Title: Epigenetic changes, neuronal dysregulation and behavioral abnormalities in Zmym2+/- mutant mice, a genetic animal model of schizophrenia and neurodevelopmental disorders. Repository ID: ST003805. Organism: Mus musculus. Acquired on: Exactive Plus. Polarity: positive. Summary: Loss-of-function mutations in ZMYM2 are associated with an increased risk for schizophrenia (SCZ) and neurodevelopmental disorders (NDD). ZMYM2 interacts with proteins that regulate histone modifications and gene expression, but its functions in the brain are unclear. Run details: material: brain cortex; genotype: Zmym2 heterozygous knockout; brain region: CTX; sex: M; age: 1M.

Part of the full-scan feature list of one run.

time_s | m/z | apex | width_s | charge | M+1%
230 | 274.274 | 1.2e7 | 2 | 1 | 17
231 | 466.176 | 1.1e6 | 3 | 1 | 20
233 | 288.290 | 7.6e7 | 6 | 1 | 18
234 | 239.162 | 1.7e6 | 3 | 1 | 14
235 | 300.290 | 3.6e6 | 3 | 1 | 20
235 | 230.248 | 3.0e6 | 3 | 1 | 16
235 | 244.264 | 4.5e6 | 5 | 1 | 18
237 | 327.078 | 2.2e6 | 3 | 1 | 20
237 | 304.300 | 1.4e6 | 2 | 1 | 22
239 | 430.889 | 2.5e6 | 3 | 1 | 10
239 | 452.870 | 1.5e6 | 3 | 1 | 10
239 | 428.892 | 1.3e6 | 3 | 1 | 11
239 | 450.873 | 7.9e5 | 3 | 1 | 10
239 | 434.883 | 8.4e5 | 3 | 1 | 10
241 | 343.296 | 5.0e6 | 3 | 1 | 21
241 | 304.285 | 3.3e6 | 3 | 1 | 19
241 | 365.278 | 2.0e6 | 3 | 1 | 19
242 | 235.169 | 8.4e5 | 3 | 1 | 16
243 | 302.305 | 3.9e7 | 3 | 1 | 20
243 | 299.162 | 2.4e6 | 3 | 1 | 19
243 | 277.180 | 1.6e6 | 3 | 1 | 22
243 | 221.117 | 8.4e5 | 3 | 1 | 13
245 | 223.064 | 1.8e6 | 3 | 1 | 3
245 | 337.075 | 1.2e6 | 3 | 1 | 21
245 | 297.083 | 9.1e5 | 3 | - | -
245 | 258.279 | 5.0e6 | 3 | 1 | 17
247 | 316.321 | 2.5e7 | 7 | 1 | 21
247 | 279.159 | 6.6e6 | 3 | 1 | 18
247 | 301.141 | 2.3e6 | 3 | 1 | 19
249 | 328.321 | 9.5e5 | 3 | 1 | 24
249 | 332.280 | 8.8e5 | 3 | 1 | 21
250 | 376.306 | 1.9e6 | 3 | 1 | 21
250 | 420.332 | 1.8e6 | 3 | 1 | 23
250 | 464.359 | 1.0e6 | 3 | 1 | 31
251 | 285.243 | 8.6e5 | 3 | 1 | 17
252 | 302.269 | 1.0e6 | 4 | 1 | 19
252 | 332.331 | 1.6e6 | 3 | 1 | 25
254 | 272.295 | 2.0e6 | 7 | 1 | 19
254 | 372.311 | 8.8e5 | 3 | 1 | 25
255 | 285.206 | 2.1e6 | 7 | 1 | 18
257 | 399.251 | 4.7e6 | 3 | 1 | 20
257 | 297.204 | 1.9e6 | 3 | 1 | 15
257 | 310.238 | 3.0e6 | 3 | 1 | 20
258 | 322.272 | 2.9e6 | 3 | 1 | 20
258 | 300.290 | 2.3e6 | 3 | 1 | 21
258 | 282.279 | 1.2e6 | 3 | 1 | 18
260 | 332.316 | 1.1e6 | 3 | 1 | 19
261 | 236.072 | 1.1e7 | 166 | - | -
261 | 371.327 | 1.9e6 | 3 | 1 | 25
261 | 330.337 | 1.3e8 | 3 | 1 | 22
261 | 284.331 | 1.5e6 | 3 | 1 | 22
261 | 374.363 | 1.0e6 | 3 | 1 | 25
261 | 369.125 | 8.4e5 | 3 | 1 | 25
263 | 304.248 | 9.6e5 | 3 | 1 | 17
264 | 395.277 | 1.5e6 | 7 | 1 | 25
264 | 403.233 | 1.3e7 | 3 | 1 | 22
264 | 425.215 | 8.0e6 | 3 | 1 | 22
264 | 329.160 | 1.9e6 | 3 | 1 | 19
264 | 434.275 | 1.7e6 | 3 | 1 | 21
265 | 302.306 | 9.7e5 | 3 | 1 | 22
265 | 324.288 | 7.7e5 | 3 | 1 | 22
266 | 286.311 | 1.8e7 | 3 | 1 | 19
269 | 372.347 | 1.8e6 | 3 | 1 | 24
271 | 297.083 | 1.0e6 | 3 | - | -
271 | 356.353 | 6.3e6 | 5 | 1 | 25
271 | 389.112 | 1.1e6 | 3 | 1 | 30
272 | 328.321 | 8.0e5 | 3 | 1 | 23
272 | 570.283 | 7.8e5 | 3 | 1 | 30
273 | 346.332 | 1.4e6 | 3 | 1 | 22
274 | 237.075 | 1.2e6 | 163 | - | -
275 | 344.353 | 6.3e6 | 6 | 1 | 24
275 | 313.274 | 1.4e6 | 5 | 1 | 20
275 | 404.337 | 8.4e5 | 3 | 1 | 23
276 | 312.326 | 9.6e5 | 5 | 1 | 24
276 | 326.269 | 3.4e6 | 3 | 1 | 21
276 | 331.224 | 1.3e6 | 3 | 1 | 20
277 | 810.558 | 1.1e6 | 3 | 1 | 52
277 | 344.226 | 9.6e5 | 3 | 1 | 23
277 | 722.505 | 4.1e6 | 3 | 1 | 39
277 | 766.531 | 2.2e6 | 3 | 1 | 48
278 | 414.322 | 2.6e7 | 3 | 1 | 25
278 | 370.295 | 1.7e7 | 3 | 1 | 23
278 | 634.453 | 1.0e7 | 3 | 1 | 37
278 | 678.479 | 6.5e6 | 3 | 1 | 41
278 | 397.295 | 4.3e6 | 3 | 1 | 25
278 | 227.128 | 8.5e5 | 3 | 1 | 13
278 | 384.311 | 8.5e5 | 3 | 1 | 20
278 | 590.427 | 1.4e7 | 3 | 1 | 35
278 | 458.348 | 3.0e7 | 3 | 1 | 29
278 | 502.374 | 2.6e7 | 3 | 1 | 31
278 | 546.401 | 2.0e7 | 3 | 1 | 31
278 | 441.321 | 1.1e6 | 3 | 1 | 25
278 | 343.212 | 1.2e6 | 3 | 1 | 23
280 | 300.326 | 8.2e5 | 7 | - | -
280 | 400.343 | 2.9e6 | 3 | 1 | 25
280 | 568.340 | 1.9e6 | 3 | 1 | 36
281 | 526.294 | 4.2e6 | 3 | 1 | 31
281 | 251.047 | 1.9e6 | 3 | 1 | 9
281 | 544.341 | 3.5e6 | 3 | 1 | 28
282 | 502.293 | 1.8e6 | 3 | 1 | 27
284 | 341.209 | 1.1e6 | 4 | - | -
285 | 325.235 | 3.1e7 | 3 | 1 | 18
285 | 303.253 | 7.6e6 | 3 | 1 | 20
285 | 285.243 | 6.8e6 | 3 | 1 | 20
285 | 627.481 | 2.4e6 | 3 | 1 | 39
285 | 538.318 | 2.4e6 | 4 | 1 | 30
285 | 320.280 | 9.7e5 | 3 | 1 | 19
288 | 496.340 | 6.2e6 | 3 | 1 | 26
289 | 516.332 | 3.7e6 | 3 | 1 | 34
289 | 502.317 | 1.5e7 | 3 | 1 | 33
289 | 485.290 | 9.3e6 | 3 | 1 | 32
289 | 543.343 | 2.7e6 | 3 | - | -
289 | 507.272 | 1.4e6 | 3 | 1 | 37
289 | 512.416 | 1.1e6 | 4 | 1 | 31
289 | 472.364 | 9.6e5 | 7 | 1 | 31
289 | 428.337 | 9.4e5 | 7 | 1 | 26
289 | 468.390 | 1.6e6 | 3 | 1 | 27
290 | 424.364 | 1.7e6 | 3 | 1 | 24
290 | 380.337 | 1.2e6 | 3 | 1 | 20
290 | 358.368 | 5.8e7 | 3 | 1 | 25
291 | 426.358 | 1.0e6 | 4 | 1 | 27
295 | 314.342 | 7.9e6 | 3 | 1 | 22
296 | 496.340 | 4.4e7 | 3 | 1 | 27
296 | 518.322 | 4.5e6 | 3 | 1 | 27
297 | 454.293 | 1.2e6 | 3 | 1 | 25
300 | 522.356 | 4.3e6 | 3 | 1 | 30
301 | 339.251 | 3.9e6 | 3 | 1 | 20
301 | 420.332 | 1.3e7 | 3 | 1 | 24
301 | 403.306 | 8.9e5 | 3 | 1 | 26
301 | 317.269 | 8.2e5 | 3 | 1 | 18
304 | 401.267 | 1.0e6 | 3 | 1 | 26
304 | 356.353 | 2.2e6 | 3 | 1 | 23
306 | 300.290 | 1.1e6 | 4 | 1 | 20
307 | 522.356 | 9.8e6 | 3 | 1 | 28
307 | 544.338 | 9.4e5 | 3 | 1 | 28
307 | 438.380 | 8.5e5 | 4 | 1 | 25
307 | 371.102 | 8.4e5 | 4 | 1 | 29
309 | 256.264 | 3.9e6 | 3 | 1 | 17
309 | 278.246 | 8.6e5 | 3 | 1 | 17
310 | 385.379 | 7.8e5 | 3 | 1 | 25
313 | 510.356 | 1.2e7 | 3 | 1 | 27
313 | 532.338 | 1.0e6 | 3 | 1 | 31
313 | 428.374 | 1.3e6 | 4 | 1 | 29
317 | 566.349 | 3.1e6 | 2 | 1 | 33
317 | 297.279 | 8.2e5 | 5 | 1 | 22
318 | 421.254 | 1.1e6 | 7 | - | -
318 | 362.326 | 1.4e7 | 7 | 1 | 23
318 | 654.332 | 8.6e6 | 3 | 1 | 43
318 | 415.237 | 1.2e6 | 6 | 1 | 25
318 | 687.578 | 1.1e6 | 3 | - | -
319 | 353.266 | 2.7e8 | 5 | 1 | 21
319 | 683.544 | 9.5e7 | 4 | 1 | 42
319 | 369.240 | 6.8e6 | 6 | 1 | 20
319 | 637.306 | 3.5e6 | 3 | 1 | 42
319 | 691.530 | 1.2e6 | 3 | 1 | 54
319 | 272.266 | 8.7e5 | 2 | - | -
319 | 713.511 | 8.1e5 | 4 | 1 | 45
319 | 331.284 | 8.3e8 | 3 | 1 | 20
319 | 313.274 | 4.8e8 | 3 | 1 | 21
319 | 348.311 | 1.8e8 | 3 | 1 | 20
319 | 239.237 | 3.3e7 | 3 | 1 | 17
319 | 257.248 | 1.4e7 | 3 | 1 | 19
319 | 221.227 | 4.9e6 | 3 | 1 | 17
319 | 429.252 | 1.0e6 | 5 | - | -
319 | 745.514 | 1.3e6 | 3 | - | -
319 | 762.504 | 1.2e6 | 4 | - | -
320 | 271.263 | 3.7e6 | 4 | - | -
320 | 686.577 | 2.2e6 | 3 | - | -
320 | 356.275 | 8.5e5 | 4 | - | -
321 | 282.279 | 2.0e6 | 4 | 1 | 26
321 | 438.244 | 1.6e6 | 8 | - | -
323 | 566.349 | 3.2e6 | 9 | - | -
324 | 567.352 | 1.0e6 | 9 | - | -
325 | 346.275 | 1.3e7 | 3 | 1 | 25
325 | 351.230 | 1.7e6 | 3 | 1 | 31
325 | 397.332 | 8.1e5 | 4 | 1 | 27
327 | 322.274 | 6.0e6 | 3 | 1 | 22
327 | 327.230 | 1.5e6 | 3 | 1 | 22
330 | 363.253 | 1.1e7 | 6 | 1 | 24
330 | 394.296 | 1.5e6 | 6 | 1 | 26
330 | 385.235 | 3.9e6 | 6 | 1 | 25
331 | 524.372 | 2.0e7 | 3 | 1 | 29
331 | 546.354 | 1.9e6 | 3 | 1 | 31
332 | 482.325 | 4.7e6 | 3 | 1 | 25
334 | 379.282 | 2.6e6 | 5 | 1 | 23
336 | 408.309 | 7.8e5 | 3 | 1 | 26
337 | 362.327 | 8.0e5 | 4 | 1 | 23
338 | 367.282 | 8.1e6 | 4 | 1 | 22
338 | 345.300 | 2.2e6 | 3 | 1 | 20
338 | 327.290 | 9.9e5 | 4 | 1 | 22
342 | 236.072 | 1.2e7 | 28 | 1 | 10
342 | 449.155 | 9.1e5 | 28 | - | -
344 | 377.269 | 8.5e5 | 6 | 1 | 28
345 | 408.309 | 7.8e5 | 3 | 1 | 25
345 | 337.272 | 1.6e6 | 5 | 1 | 22
345 | 339.287 | 1.0e6 | 5 | 1 | 19
347 | 284.295 | 2.9e6 | 4 | 1 | 19
350 | 381.298 | 8.9e6 | 3 | 1 | 23
350 | 359.316 | 2.8e6 | 3 | 1 | 23
350 | 341.305 | 1.8e6 | 4 | 1 | 21
350 | 594.381 | 1.7e6 | 3 | 1 | 32
354 | 466.330 | 9.5e5 | 4 | 1 | 25
354 | 363.287 | 1.5e6 | 2 | 1 | 23
355 | 594.380 | 2.8e6 | 2 | 1 | 35
357 | 310.310 | 1.5e6 | 3 | 1 | 29
357 | 742.612 | 1.3e6 | 5 | - | -
357 | 390.358 | 1.9e7 | 6 | 1 | 25
357 | 397.272 | 5.7e6 | 7 | 1 | 28
357 | 299.295 | 1.7e6 | 4 | 1 | 28
357 | 443.269 | 9.7e5 | 6 | - | -
357 | 249.258 | 3.5e6 | 3 | 1 | 22
357 | 368.425 | 1.6e6 | 4 | 1 | 37
357 | 742.641 | 1.1e6 | 3 | 1 | 51
357 | 359.316 | 5.3e8 | 4 | 1 | 23
357 | 341.305 | 2.1e8 | 3 | 1 | 23
357 | 376.343 | 2.0e8 | 4 | 1 | 23
357 | 381.298 | 1.8e8 | 6 | 1 | 22
357 | 739.607 | 6.3e7 | 5 | 1 | 48
358 | 267.268 | 1.8e7 | 4 | 1 | 20
358 | 285.279 | 6.3e6 | 4 | 1 | 17
358 | 350.306 | 8.4e5 | 3 | - | -
358 | 466.276 | 1.7e6 | 8 | 1 | 21
358 | 449.285 | 1.3e6 | 6 | - | -
362 | 595.384 | 1.1e6 | 8 | - | -
363 | 594.381 | 2.9e6 | 8 | - | -
368 | 391.285 | 1.0e7 | 4 | 1 | 27
368 | 413.267 | 3.9e6 | 4 | 1 | 27
368 | 422.327 | 1.4e6 | 4 | 1 | 28
373 | 371.316 | 3.7e6 | 4 | 1 | 24
373 | 393.298 | 1.3e6 | 4 | 1 | 24
380 | 353.267 | 1.2e6 | 35 | - | -
386 | 365.303 | 1.5e6 | 4 | 1 | 24
396 | 338.342 | 4.0e7 | 3 | 1 | 24
396 | 360.324 | 1.2e7 | 3 | 1 | 24
396 | 369.384 | 5.0e6 | 4 | 1 | 24
396 | 376.298 | 8.6e5 | 3 | 1 | 27
398 | 369.337 | 1.1e6 | 4 | 1 | 27
398 | 644.427 | 8.5e5 | 3 | 1 | 35
399 | 622.445 | 1.4e7 | 3 | 1 | 38
399 | 409.329 | 1.0e7 | 3 | 1 | 26
399 | 387.347 | 3.5e6 | 3 | 1 | 27
399 | 404.374 | 2.2e6 | 3 | 1 | 25
399 | 425.303 | 7.7e5 | 3 | 1 | 24
404 | 419.316 | 3.1e7 | 11 | 1 | 28
404 | 450.358 | 5.2e6 | 11 | 1 | 31
404 | 477.370 | 1.2e6 | 10 | 1 | 28
404 | 654.381 | 9.7e5 | 11 | - | -
404 | 441.298 | 1.4e7 | 11 | 1 | 29
404 | 457.272 | 1.4e6 | 12 | - | -
404 | 859.607 | 1.3e6 | 7 | 1 | 60
415 | 439.355 | 1.5e6 | 3 | 1 | 31
421 | 433.332 | 1.1e6 | 12 | 1 | 29
438 | 437.361 | 1.3e6 | 4 | 1 | 28
443 | 447.348 | 1.7e6 | 5 | 1 | 31
443 | 469.330 | 9.7e5 | 4 | 1 | 31
445 | 449.155 | 8.8e5 | 83 | - | -
449 | 359.316 | 8.7e5 | 9 | - | -
450 | 369.352 | 9.9e7 | 4 | 1 | 30
450 | 409.345 | 4.0e6 | 3 | 1 | 30
450 | 795.700 | 9.0e5 | 3 | 1 | 56
454 | 531.409 | 4.3e6 | 4 | 1 | 34
457 | 564.430 | 2.2e6 | 3 | 1 | 35
461 | 236.072 | 1.2e7 | 48 | - | -
461 | 884.545 | 1.6e6 | 3 | 1 | 54
462 | 237.075 | 1.3e6 | 47 | - | -
467 | 678.508 | 9.9e5 | 4 | 1 | 41
473 | 441.298 | 1.5e6 | 43 | - | -
477 | 465.393 | 8.7e5 | 4 | 1 | 29
477 | 704.524 | 7.7e5 | 8 | 1 | 43
478 | 657.236 | 1.1e6 | 4 | 1 | 28
479 | 568.567 | 1.2e6 | 5 | 1 | 43
485 | 880.514 | 2.6e6 | 4 | 1 | 58
485 | 778.539 | 9.9e5 | 4 | 1 | 51
488 | 558.487 | 8.4e5 | 4 | 1 | 37
489 | 754.539 | 1.1e6 | 4 | 1 | 47
492 | 730.539 | 1.1e6 | 11 | - | -
494 | 804.555 | 3.7e6 | 6 | 1 | 51
495 | 762.508 | 1.4e6 | 5 | - | -
498 | 813.498 | 2.9e6 | 3 | 1 | 43
498 | 536.166 | 1.9e6 | 3 | 1 | 52
498 | 796.508 | 1.2e6 | 3 | 1 | 40
499 | 728.521 | 1.4e7 | 3 | 1 | 40
499 | 706.539 | 1.0e8 | 4 | 1 | 42
499 | 773.946 | 2.6e6 | 3 | 2 | 76
499 | 900.556 | 1.5e6 | 4 | 1 | 59
499 | 738.507 | 1.2e6 | 5 | 1 | 48
499 | 366.140 | 1.1e6 | 4 | 1 | 16
499 | 802.536 | 9.4e5 | 6 | 1 | 54
499 | 878.570 | 7.2e6 | 4 | 1 | 53
499 | 780.554 | 6.8e6 | 6 | 1 | 49
500 | 836.523 | 3.6e6 | 3 | 1 | 53
500 | 550.629 | 1.2e6 | 4 | 1 | 42
500 | 808.513 | 2.1e6 | 4 | 1 | 50
500 | 792.554 | 8.2e5 | 4 | 1 | 52
501 | 703.576 | 1.8e7 | 3 | 1 | 44
501 | 725.557 | 4.0e6 | 3 | 1 | 43
502 | 859.535 | 2.5e6 | 3 | 1 | 50
502 | 881.516 | 2.3e6 | 4 | 1 | 58
502 | 903.498 | 8.5e5 | 4 | 1 | 60
502 | 876.559 | 7.4e6 | 4 | 1 | 51
502 | 599.504 | 4.7e6 | 4 | 1 | 42
502 | 547.400 | 8.5e5 | 4 | 1 | 34
503 | 854.570 | 1.1e7 | 3 | 1 | 56
503 | 812.523 | 2.5e6 | 3 | 1 | 50
504 | 725.518 | 5.6e6 | 3 | 1 | 43
504 | 830.570 | 4.7e6 | 6 | 1 | 54
504 | 720.563 | 1.1e6 | 3 | 1 | 41
504 | 788.521 | 1.8e6 | 3 | 1 | 51
504 | 748.570 | 1.6e6 | 4 | 1 | 46
504 | 768.555 | 9.3e5 | 4 | 1 | 50
504 | 756.551 | 2.7e6 | 14 | 1 | 46
507 | 839.513 | 3.1e6 | 6 | 1 | 50
507 | 822.523 | 1.2e6 | 4 | 1 | 54
508 | 732.554 | 1.7e8 | 8 | 1 | 44
508 | 754.536 | 1.9e7 | 7 | 1 | 45
508 | 770.510 | 1.1e6 | 7 | 1 | 48
508 | 755.037 | 9.5e5 | 4 | 1 | 20
509 | 728.604 | 1.5e6 | 3 | - | -
509 | 834.529 | 5.4e6 | 4 | 1 | 53
509 | 596.598 | 3.9e6 | 3 | 1 | 36
509 | 538.520 | 3.4e6 | 3 | 1 | 39
509 | 560.502 | 3.0e6 | 3 | 1 | 39
509 | 808.565 | 2.0e6 | 3 | 1 | 54
509 | 740.546 | 1.7e6 | 3 | 1 | 49
509 | 690.508 | 8.3e5 | 4 | - | -
510 | 520.509 | 1.5e6 | 3 | 1 | 38
510 | 856.511 | 7.8e5 | 4 | - | -
510 | 625.519 | 3.7e6 | 4 | 1 | 44
511 | 729.591 | 3.8e7 | 4 | 1 | 45
511 | 751.572 | 6.9e6 | 3 | 1 | 46
511 | 902.576 | 6.5e6 | 4 | 1 | 52
511 | 885.548 | 4.5e6 | 4 | 1 | 38
511 | 907.531 | 2.5e6 | 4 | 1 | 50
511 | 884.544 | 4.9e6 | 4 | - | -
512 | 751.533 | 1.9e6 | 3 | 1 | 44
512 | 705.591 | 8.4e5 | 3 | 1 | 48
512 | 742.535 | 2.2e6 | 2 | 1 | 55
513 | 720.555 | 3.2e7 | 3 | 1 | 43
513 | 766.581 | 6.4e6 | 3 | 1 | 50
513 | 913.530 | 1.9e6 | 3 | 1 | 55
513 | 746.577 | 1.0e6 | 3 | 1 | 48
513 | 791.545 | 9.4e5 | 2 | 2 | 86
513 | 844.525 | 1.0e6 | 5 | 1 | 51
513 | 829.050 | 8.8e5 | 4 | - | -
513 | 828.551 | 2.0e7 | 5 | 1 | 53
513 | 727.592 | 1.1e6 | 3 | - | -
513 | 810.526 | 1.0e6 | 3 | - | -
514 | 744.599 | 6.1e6 | 4 | 1 | 52
514 | 856.586 | 1.3e6 | 4 | 1 | 55
514 | 814.537 | 7.9e5 | 3 | - | -
515 | 806.570 | 5.3e8 | 4 | 1 | 51
515 | 764.523 | 1.3e8 | 4 | 1 | 48
515 | 726.588 | 2.1e6 | 3 | - | -
515 | 864.622 | 9.4e5 | 4 | - | -
515 | 807.636 | 1.0e6 | 5 | - | -
515 | 818.060 | 9.4e5 | 4 | - | -
515 | 787.508 | 4.0e6 | 4 | 1 | 24
516 | 786.505 | 8.3e6 | 4 | - | -
516 | 717.590 | 1.7e6 | 3 | 1 | 43
516 | 532.440 | 8.5e5 | 3 | 1 | 36
516 | 758.570 | 1.5e8 | 3 | 1 | 47
517 | 780.552 | 7.0e6 | 3 | 1 | 47
518 | 716.523 | 3.9e6 | 3 | 1 | 32
518 | 805.054 | 1.6e6 | 4 | - | -
518 | 794.565 | 1.0e6 | 5 | - | -
519 | 782.570 | 6.5e8 | 4 | 1 | 48
519 | 742.530 | 4.1e6 | 4 | - | -
519 | 840.623 | 1.0e6 | 4 | - | -
519 | 692.559 | 1.8e6 | 4 | 1 | 50
519 | 740.523 | 3.3e7 | 4 | 1 | 46
519 | 793.559 | 1.6e6 | 5 | 2 | 91
519 | 821.528 | 8.2e5 | 4 | - | -
520 | 546.525 | 8.3e6 | 4 | 1 | 44
520 | 762.505 | 2.5e6 | 4 | 1 | 44
520 | 804.551 | 2.9e7 | 5 | 1 | 48
520 | 564.536 | 2.6e7 | 4 | 1 | 37
520 | 743.533 | 7.8e5 | 4 | - | -
520 | 889.529 | 1.9e6 | 5 | 1 | 41
520 | 820.525 | 1.5e6 | 5 | - | -
520 | 872.541 | 8.2e5 | 4 | - | -
521 | 586.517 | 6.1e6 | 5 | 1 | 39
521 | 772.529 | 2.0e6 | 4 | - | -
522 | 773.532 | 1.1e6 | 3 | - | -
523 | 746.570 | 2.1e7 | 4 | 1 | 44
523 | 577.519 | 2.9e6 | 4 | 1 | 39
523 | 766.562 | 2.8e6 | 3 | 1 | 41
524 | 832.586 | 1.2e8 | 3 | 1 | 52
524 | 790.538 | 4.3e7 | 4 | 1 | 49
524 | 728.604 | 1.2e7 | 3 | 1 | 47
524 | 854.567 | 8.1e6 | 3 | 1 | 52
524 | 762.529 | 5.5e6 | 4 | 1 | 46
524 | 812.520 | 4.2e6 | 3 | 1 | 50
524 | 537.536 | 3.6e6 | 4 | 1 | 41
524 | 710.593 | 1.7e6 | 3 | 1 | 58
524 | 939.545 | 8.3e5 | 3 | 1 | 57
524 | 750.586 | 1.6e7 | 2 | 1 | 47
524 | 882.602 | 2.2e6 | 3 | 1 | 56
524 | 749.532 | 1.0e6 | 5 | - | -
524 | 841.558 | 3.8e6 | 3 | 1 | 29
525 | 840.554 | 7.4e6 | 3 | - | -
